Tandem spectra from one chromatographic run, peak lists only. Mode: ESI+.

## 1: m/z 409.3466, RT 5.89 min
BIG PEAKS, above 20% of base peak:
81.070 / 93.070 / 95.086 / 107.086 / 109.101 / 119.086 / 121.101 / 133.101 / 135.117 / 145.101 / 147.117 / 149.132 / 159.117 / 161.133 / 173.132 / 175.148 / 177.164 / 187.148 / 189.164 / 201.163 / 203.180 / 205.159

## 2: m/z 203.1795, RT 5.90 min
BIG PEAKS, above 20% of base peak:
81.070 / 84.960 / 95.086 / 105.070 / 107.086 / 109.101 / 119.086 / 121.101 / 133.101 / 147.117 / 161.132 / 203.179
MID-SIZE PEAKS, 5-20%:
63.961 / 67.055 / 69.070 / 91.055 / 93.070 / 123.117 / 135.117 / 145.101 / 148.120 / 175.148

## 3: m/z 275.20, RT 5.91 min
BIG PEAKS, above 20% of base peak:
111.081 / 191.143
MID-SIZE PEAKS, 5-20%:
69.070 / 93.070 / 95.086 / 107.086 / 109.101 / 119.086 / 121.101 / 123.080 / 131.085 / 133.101 / 135.080 / 145.101 / 147.117 / 159.117 / 171.117 / 173.132 / 181.122 / 192.146 / 217.159 / 275.200

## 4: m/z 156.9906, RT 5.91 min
BIG PEAKS, above 20% of base peak:
74.938 / 106.992 / 115.964 / 125.002
MID-SIZE PEAKS, 5-20%:
78.997 / 92.948 / 97.008 / 133.975
SMALL PEAKS, below 5%:
63.975 / 102.092 / 110.071 / 116.961 / 116.972 / 142.078 / 156.990

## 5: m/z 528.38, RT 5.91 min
BIG PEAKS, above 20% of base peak:
406.346 / 528.383
SMALL PEAKS, below 5%:
89.060 / 229.120 / 245.151 / 261.146 / 407.350 / 497.324

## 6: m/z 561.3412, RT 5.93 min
BIG PEAKS, above 20% of base peak:
63.942 / 161.057 / 193.084 / 229.120 / 261.146 / 329.171 / 397.236
MID-SIZE PEAKS, 5-20%:
93.031 / 107.086 / 149.058 / 159.078 / 175.074 / 176.082 / 189.089 / 203.105 / 243.136 / 257.150 / 297.184 / 311.163 / 311.196 / 327.194 / 329.207

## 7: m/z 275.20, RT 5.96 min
BIG PEAKS, above 20% of base peak:
111.081 / 191.143
MID-SIZE PEAKS, 5-20%:
69.070 / 81.070 / 93.070 / 95.086 / 105.070 / 107.086 / 109.101 / 119.086 / 121.101 / 123.081 / 131.086 / 133.101 / 135.080 / 145.101 / 147.117 / 159.117 / 171.117 / 192.146 / 275.201
SMALL PEAKS, below 5%:
181.122

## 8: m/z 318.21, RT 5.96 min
BIG PEAKS, above 20% of base peak:
69.070 / 81.070 / 93.070 / 95.086 / 105.070 / 107.086 / 109.065 / 109.101 / 119.086 / 121.101 / 123.117 / 133.101 / 145.101 / 147.117 / 151.112 / 159.117 / 318.211
MID-SIZE PEAKS, 5-20%:
57.071 / 67.055 / 83.050 / 125.096 / 135.081

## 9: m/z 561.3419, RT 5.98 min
BIG PEAKS, above 20% of base peak:
63.940 / 161.057 / 193.083 / 229.119
MID-SIZE PEAKS, 5-20%:
93.031 / 177.089 / 243.136 / 245.115 / 259.131 / 261.110 / 261.147 / 329.172
SMALL PEAKS, below 5%:
93.070 / 109.026 / 133.062 / 135.042 / 161.094 / 175.073 / 189.089 / 203.105 / 257.152 / 311.161

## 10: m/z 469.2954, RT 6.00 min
BIG PEAKS, above 20% of base peak:
81.070 / 95.086 / 107.086 / 109.101 / 119.086 / 121.101 / 133.101 / 147.117 / 161.132 / 189.164 / 233.117 / 423.289 / 469.293
MID-SIZE PEAKS, 5-20%:
93.070 / 105.070 / 135.117 / 145.101 / 149.132 / 159.117 / 173.096 / 187.112 / 219.101

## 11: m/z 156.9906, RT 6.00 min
BIG PEAKS, above 20% of base peak:
74.938 / 106.992 / 115.964 / 125.003
MID-SIZE PEAKS, 5-20%:
92.948 / 97.008 / 133.975
SMALL PEAKS, below 5%:
78.997 / 102.092 / 110.071 / 116.960 / 116.972 / 129.070 / 142.078 / 156.991

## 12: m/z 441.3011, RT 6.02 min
BIG PEAKS, above 20% of base peak:
81.070 / 95.086 / 105.070 / 107.086 / 109.101 / 119.086 / 121.101 / 133.101 / 135.117 / 147.117 / 159.117 / 161.132 / 189.164
MID-SIZE PEAKS, 5-20%:
69.070 / 93.070 / 123.117 / 145.101 / 149.133 / 173.133 / 175.148 / 187.147 / 201.164

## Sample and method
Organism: Euphorbiaceae
Acquired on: Q-Exactive Plus
Study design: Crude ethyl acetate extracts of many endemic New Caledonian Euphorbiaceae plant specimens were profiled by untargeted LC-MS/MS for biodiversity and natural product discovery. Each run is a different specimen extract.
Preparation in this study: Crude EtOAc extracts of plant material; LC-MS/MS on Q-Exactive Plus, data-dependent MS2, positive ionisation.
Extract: ethyl acetate
Method: Q-Exactive Plus, ddMS2, positive mode
Setting: New Caledonia
Material: plant crude extract
Data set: New Caledonian Euphorbiaceae part2
MassIVE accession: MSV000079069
